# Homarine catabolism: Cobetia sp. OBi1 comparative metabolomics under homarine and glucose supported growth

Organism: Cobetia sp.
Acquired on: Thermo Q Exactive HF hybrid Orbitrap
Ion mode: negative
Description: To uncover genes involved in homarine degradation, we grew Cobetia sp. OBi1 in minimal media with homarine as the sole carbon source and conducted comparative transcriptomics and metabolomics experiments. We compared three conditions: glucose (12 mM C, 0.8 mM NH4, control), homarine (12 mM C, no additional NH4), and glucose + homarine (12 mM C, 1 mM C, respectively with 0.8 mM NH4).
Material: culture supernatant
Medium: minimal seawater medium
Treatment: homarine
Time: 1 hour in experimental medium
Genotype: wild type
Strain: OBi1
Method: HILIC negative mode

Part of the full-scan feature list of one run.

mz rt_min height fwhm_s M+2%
136.051 1.16 2.3e5 3 -
110.035 1.16 2.2e5 6 -
111.055 1.16 1.9e5 9 -
95.024 1.16 1.7e5 4 -
105.045 1.16 1.5e5 10 -
150.067 1.16 1.4e5 5 -
212.876 1.17 1.6e5 24 -
337.331 1.19 1.1e5 56 -
173.957 1.19 1.0e5 48 -
152.035 1.19 8.5e4 21 -
215.082 1.19 6.1e4 7 -
93.017 1.19 4.9e4 7 -
212.018 1.20 1.1e5 16 -
82.960 1.20 7.0e4 11 -
194.940 1.22 7.2e4 9 -
248.582 1.22 7.0e4 6 -
299.066 1.22 5.8e4 8 -
258.922 1.24 8.4e4 16 -
88.039 1.24 6.5e4 7 -
146.024 1.25 9.8e4 22 -
111.019 1.25 7.5e4 13 -
82.040 1.27 4.2e5 4 -
145.051 1.27 4.1e5 5 -
91.029 1.27 4.1e5 4 -
92.024 1.27 3.1e5 5 -
120.056 1.27 3.0e5 6 -
65.013 1.27 2.8e5 7 -
105.045 1.27 2.7e5 3 -
136.051 1.27 2.2e5 6 -
147.067 1.27 2.2e5 3 -
148.051 1.27 2.1e5 5 -
123.055 1.27 2.1e5 13 -
133.051 1.27 2.0e5 5 -
121.051 1.27 2.0e5 5 -
81.045 1.27 2.0e5 6 -
130.040 1.27 1.9e5 10 -
171.067 1.27 1.8e5 8 -
163.062 1.27 1.7e5 3 -
138.066 1.27 1.5e5 5 -
118.040 1.27 1.5e5 12 -
122.035 1.27 1.3e5 6 -
124.051 1.27 1.2e5 9 -
134.035 1.27 1.2e5 5 -
227.237 1.27 1.0e5 9 -
134.894 1.27 4.6e4 8 -
96.984 1.28 1.8e5 24 -
281.249 1.28 8.0e4 20 -
158.016 1.30 7.2e4 13 -
235.954 1.31 2.8e5 49 -
72.992 1.31 5.7e4 4 -
135.970 1.31 4.6e4 9 -
169.098 1.33 1.2e5 21 -
96.008 1.33 9.7e4 16 -
154.947 1.35 3.0e5 61 -
131.035 1.35 2.2e5 9 -
489.035 1.35 9.3e4 42 -
174.954 1.35 9.1e4 17 -
238.128 1.35 8.4e4 7 -
61.027 1.36 8.7e4 28 -
61.004 1.36 6.3e4 7 -
297.154 1.38 2.4e5 86 -
208.934 1.38 7.8e4 14 -
238.089 1.38 7.7e4 15 -
74.024 1.38 6.7e4 6 -
239.095 1.38 6.0e4 24 -
227.231 1.39 9.2e4 11 -
239.068 1.41 1.6e5 7 -
238.072 1.42 1.3e5 9 -
95.975 1.42 8.3e4 7 -
114.935 1.42 8.0e4 20 -
151.039 1.42 6.1e4 13 -
393.081 1.44 3.8e5 7 -
421.112 1.44 2.4e5 9 -
252.088 1.44 1.5e5 9 -
165.040 1.44 1.2e5 9 -
265.159 1.44 1.0e5 7 -
225.150 1.44 8.1e4 9 -
241.072 1.44 5.7e4 8 -
168.989 1.46 2.3e5 5 -
303.124 1.46 1.4e5 8 -
248.582 1.46 9.6e4 8 -
72.992 1.46 8.8e4 8 -
279.161 1.46 7.7e4 6 -
123.985 1.46 4.5e4 5 -
253.145 1.47 4.1e5 11 -
281.140 1.47 3.7e5 9 -
236.096 1.47 2.3e5 5 -
207.139 1.47 1.9e5 6 -
277.145 1.47 1.6e5 10 -
65.997 1.47 1.3e5 10 -
329.140 1.47 1.1e5 5 -
288.019 1.47 9.6e4 4 -
315.161 1.47 9.2e4 8 -
239.060 1.47 8.7e4 7 -
197.154 1.47 8.4e4 5 -
209.155 1.49 1.9e5 8 -
235.098 1.49 1.7e5 9 -
319.065 1.49 1.6e5 5 -
255.070 1.49 1.5e5 8 -
291.124 1.49 1.0e5 7 -
207.103 1.49 1.0e5 6 -
249.077 1.49 9.9e4 6 -
278.006 1.49 9.5e4 8 -
299.093 1.49 9.4e4 13 -
129.055 1.49 8.1e4 9 -
422.115 1.49 7.4e4 7 -
193.087 1.50 4.0e5 7 -
281.082 1.50 3.9e5 6 -
255.026 1.50 2.1e5 6 -
287.130 1.50 1.7e5 8 -
241.054 1.50 1.4e5 5 -
233.082 1.50 1.2e5 6 -
331.065 1.50 1.1e5 7 -
201.149 1.50 9.9e4 5 -
185.154 1.50 7.7e4 6 -
109.040 1.52 3.7e5 7 -
274.999 1.52 3.6e5 9 -
132.056 1.52 3.6e5 8 -
82.040 1.52 3.3e5 7 -
297.078 1.52 2.0e5 7 -
289.055 1.52 1.9e5 7 -
255.103 1.52 1.7e5 5 -
255.034 1.52 8.1e4 4 -
71.013 1.52 7.1e4 10 -
295.098 1.54 3.3e5 7 -
210.023 1.54 2.1e5 4 -
267.161 1.54 1.7e5 7 -
275.093 1.54 1.5e5 6 -
289.109 1.54 1.5e5 8 -
344.147 1.54 1.2e5 4 -
221.045 1.54 1.0e5 5 -
331.119 1.54 9.0e4 6 -
235.113 1.55 3.3e5 6 -
213.150 1.55 2.5e5 6 -
257.119 1.55 2.0e5 7 -
263.093 1.55 1.6e5 6 -
303.070 1.55 1.5e5 6 -
243.034 1.55 1.2e5 4 -
263.108 1.55 1.1e5 6 -
315.124 1.55 1.0e5 9 -
303.034 1.57 3.3e5 6 -
329.050 1.57 2.6e5 6 -
308.027 1.57 2.5e5 9 -
295.156 1.57 1.8e5 5 -
179.071 1.57 1.4e5 4 -
258.008 1.58 4.1e5 5 -
193.050 1.58 3.6e5 6 -
223.113 1.58 3.3e5 14 -
261.114 1.58 2.1e5 8 -
61.115 1.60 3.6e5 28 -
248.080 1.60 3.3e5 13 -
315.070 1.60 2.0e5 8 -
247.098 1.61 3.0e5 11 -
279.103 1.61 2.8e5 8 -
201.113 1.63 3.1e5 15 -
84.008 1.63 2.9e5 21 -
283.638 1.63 2.6e5 5 -
283.631 1.63 2.2e5 18 -
124.007 1.63 2.2e5 12 -
63.961 1.64 2.9e5 10 -
223.076 1.66 3.8e5 12 -
159.102 1.66 3.7e5 13 -
138.019 1.66 3.4e5 8 -
146.097 1.66 3.2e5 11 -
297.154 1.66 3.0e5 21 -
227.221 1.67 4.0e5 11 -
262.055 1.69 3.9e5 6 -
215.083 1.69 3.7e5 5 -
112.998 1.69 2.5e5 7 -
231.992 1.71 3.1e5 5 -
189.092 1.71 3.0e5 4 -
166.050 1.72 2.6e5 6 -
199.170 1.72 2.6e5 38 -
212.986 1.72 2.3e5 6 -
251.072 1.74 4.2e5 14 -
181.065 1.75 3.1e5 6 -
168.102 1.75 2.4e5 6 -
217.017 1.75 1.5e5 5 -
475.191 1.75 1.3e5 7 -
242.176 1.77 2.7e5 6 -
411.057 1.77 1.8e5 10 -
255.034 1.77 1.8e5 6 -
215.009 1.78 1.7e5 13 -
160.911 1.78 1.2e5 6 -
234.965 1.80 3.2e5 5 -
199.134 1.80 1.2e5 11 -
196.024 1.80 1.2e5 5 -
175.097 1.80 1.0e5 6 -
177.055 1.81 2.1e5 17 -
155.107 1.81 1.7e5 9 -
114.019 1.81 9.5e4 5 -
154.947 1.83 2.4e5 6 -
194.906 1.83 2.4e5 8 -
87.008 1.83 1.3e5 8 -
177.037 1.83 9.1e4 5 -
112.985 1.84 2.3e5 5 -
155.071 1.86 4.3e5 7 -
152.035 1.86 3.1e5 12 -
199.061 1.86 3.0e5 5 -
261.023 1.86 2.4e5 5 -
197.986 1.86 1.5e5 4 -
230.013 1.86 1.1e5 4 -
117.928 1.86 8.1e4 5 -
183.012 1.87 3.1e5 7 -
170.027 1.87 3.0e5 11 -
143.071 1.87 1.3e5 5 -
134.060 1.89 3.3e5 8 -
300.182 1.89 1.6e5 7 -
127.076 1.89 1.1e5 5 -
146.024 1.90 2.7e5 10 -
242.049 1.90 2.3e5 6 -
293.176 1.90 2.3e5 28 -
228.161 1.92 4.2e5 7 -
79.956 1.92 2.9e5 6 -
117.091 1.92 2.5e5 11 -
154.087 1.92 2.1e5 27 -
198.282 1.92 1.6e5 6 -
145.991 1.92 1.5e5 8 -
157.012 1.92 1.3e5 7 -
220.976 1.94 3.7e5 6 -
166.014 1.94 3.4e5 6 -
715.143 1.94 3.0e5 6 -
86.024 1.94 2.6e5 39 -
227.213 1.94 2.1e5 7 -
188.035 1.94 1.5e5 6 -
199.735 1.94 1.4e5 6 -
211.097 1.94 1.3e5 11 -
97.040 1.94 9.5e4 12 -
61.036 1.94 9.4e4 10 -
296.143 1.95 1.9e5 8 -
437.107 1.95 1.9e5 8 -
227.209 1.95 1.8e5 15 -
141.091 1.95 1.7e5 15 -
134.894 1.95 1.6e5 6 -
129.055 1.95 1.5e5 14 -
124.007 1.95 1.1e5 8 -
421.004 1.96 2.7e5 7 -
139.937 1.96 1.6e5 25 -
220.989 1.96 1.4e5 8 -
372.973 1.98 4.0e5 10 -
258.045 1.98 3.9e5 6 -
199.097 1.98 3.6e5 9 -
125.060 1.98 1.3e5 11 -
189.113 1.99 1.7e5 5 -
148.112 1.99 1.5e5 25 -
229.018 2.01 2.1e5 8 -
172.991 2.01 1.9e5 6 -
71.013 2.01 9.0e4 5 -
218.050 2.02 2.3e5 15 -
82.029 2.02 2.0e5 15 -
477.013 2.02 1.7e5 9 -
193.087 2.02 1.2e5 5 -
226.011 2.04 3.9e5 5 -
157.050 2.04 3.3e5 5 -
383.970 2.04 3.2e5 7 -
123.055 2.04 2.3e5 5 -
304.065 2.04 2.0e5 5 -
136.050 2.04 2.0e5 4 -
134.035 2.04 1.5e5 5 -
228.033 2.04 1.4e5 8 -
100.076 2.04 1.2e5 5 -
80.011 2.04 1.0e5 10 -
148.070 2.06 3.9e5 11 -
185.990 2.06 2.9e5 6 -
238.072 2.06 2.7e5 9 -
164.035 2.06 1.4e5 15 -
443.059 2.06 1.2e5 5 -
126.904 2.06 9.7e4 19 -
406.988 2.06 8.4e4 5 -
114.935 2.06 6.1e4 8 -
358.957 2.07 2.8e5 11 -
61.998 2.07 2.2e5 123 -
169.098 2.07 1.2e5 42 -
186.113 2.07 1.1e5 7 -
163.040 2.09 4.2e5 6 -
133.065 2.09 1.8e5 6 -
212.986 2.09 1.5e5 5 -
241.018 2.09 9.4e4 12 -
113.060 2.09 6.4e4 6 -
187.061 2.12 2.4e5 8 -
224.015 2.12 1.5e5 8 -
195.082 2.12 9.1e4 4 -
61.036 2.12 8.7e4 10 -
173.081 2.13 4.0e5 7 -
174.970 2.13 2.3e5 9 -
111.044 2.13 1.3e5 18 -
167.057 2.13 1.1e5 6 -
210.060 2.15 3.8e5 24 -
221.046 2.15 8.2e4 6 -
249.970 2.15 8.0e4 4 -
61.002 2.16 1.9e5 9 -
436.935 2.16 1.9e5 10 -
215.092 2.16 1.6e5 10 -
217.108 2.16 1.5e5 9 -
303.034 2.16 1.2e5 6 -
96.008 2.16 8.5e4 22 -
255.013 2.17 2.5e5 5 -
149.024 2.19 1.5e5 9 -
215.083 2.19 7.1e4 5 -
151.092 2.21 3.6e5 7 -
133.991 2.21 2.0e5 10 -
139.092 2.21 1.1e5 4 -
204.017 2.21 1.1e5 4 -
272.024 2.22 4.2e5 5 -
225.161 2.22 2.3e5 5 -
171.029 2.22 2.2e5 5 -
113.023 2.22 1.5e5 7 -
151.039 2.22 1.5e5 16 -
185.045 2.22 1.5e5 5 -
174.108 2.22 1.0e5 5 -
142.006 2.22 1.0e5 5 -
157.050 2.24 4.1e5 4 -
123.044 2.24 3.7e5 5 -
392.110 2.24 3.5e5 4 -
233.103 2.24 3.3e5 3 -
241.145 2.24 3.0e5 4 -
235.025 2.24 2.9e5 5 -
189.113 2.24 2.9e5 5 -
127.039 2.24 2.7e5 5 -
150.055 2.24 2.4e5 4 -
437.107 2.24 2.4e5 4 -
201.113 2.24 2.3e5 7 -
205.025 2.24 2.3e5 5 -
155.071 2.24 2.2e5 5 -
166.081 2.24 2.1e5 5 -
203.092 2.24 2.0e5 5 -
185.129 2.24 2.0e5 4 -
127.076 2.24 2.0e5 11 -
242.013 2.24 1.9e5 7 -
125.060 2.24 1.4e5 13 -
365.107 2.24 1.3e5 4 -
164.071 2.24 1.3e5 4 -
192.066 2.24 1.3e5 4 -
99.044 2.24 1.1e5 7 -
178.050 2.24 1.1e5 5 -
97.065 2.24 9.7e4 5 -
141.055 2.24 9.6e4 17 -
179.071 2.24 9.4e4 5 -
151.076 2.24 8.6e4 8 -
265.158 2.24 6.3e4 5 -
383.970 2.25 3.9e5 4 -
117.055 2.25 3.8e5 5 -
211.097 2.25 3.2e5 6 -
113.035 2.25 2.7e5 18 -
145.086 2.25 2.4e5 5 -
201.012 2.25 2.3e5 4 -
202.020 2.25 1.9e5 5 -
419.079 2.25 1.8e5 5 -
136.040 2.25 1.6e5 6 -
113.060 2.25 1.5e5 8 -
189.077 2.25 1.4e5 7 -
201.077 2.25 1.4e5 5 -
175.097 2.25 1.3e5 4 -
144.045 2.25 1.0e5 6 -
198.077 2.25 7.7e4 7 -
241.051 2.27 2.4e5 7 -
188.093 2.27 8.7e4 11 -
168.050 2.28 1.0e5 38 -
61.027 2.28 8.9e4 32 -
112.039 2.28 6.2e4 9 -
132.056 2.30 3.0e5 6 -
105.045 2.30 1.6e5 4 -
251.997 2.30 8.6e4 7 -
85.028 2.31 3.7e5 31 -
98.024 2.31 2.6e5 80 -
68.013 2.31 1.2e5 11 -
238.089 2.31 9.0e4 78 -
185.986 2.31 7.7e4 16 -
114.935 2.33 1.4e5 6 -
89.023 2.33 1.1e5 20 -
211.278 2.34 2.0e5 29 -
475.191 2.34 1.4e5 26 -
87.044 2.37 4.2e5 29 -
87.008 2.37 1.3e5 57 -
174.954 2.37 1.2e5 105 -
448.180 2.37 1.1e5 23 -
105.045 2.39 3.6e5 5 -
145.051 2.39 3.4e5 5 -
92.024 2.39 3.3e5 7 -
121.051 2.39 3.0e5 8 -
118.040 2.39 2.7e5 6 -
171.066 2.39 2.5e5 7 -
123.055 2.39 2.3e5 4 -
163.062 2.39 2.3e5 8 -
148.051 2.39 1.7e5 12 -
150.067 2.39 1.5e5 7 -
124.051 2.39 1.3e5 16 -
283.638 2.39 1.2e5 124 -
95.024 2.39 1.1e5 11 -
229.145 2.39 9.6e4 6 -
159.029 2.39 8.3e4 10 -
114.068 2.40 7.5e4 9 -
87.019 2.40 5.5e4 7 -
64.000 2.42 1.5e5 9 -
227.058 2.42 1.0e5 26 -
194.906 2.43 4.0e5 104 -
259.074 2.43 3.4e5 105 -
126.904 2.43 7.8e4 7 -
497.173 2.45 1.6e5 36 -
128.034 2.45 1.1e5 22 -
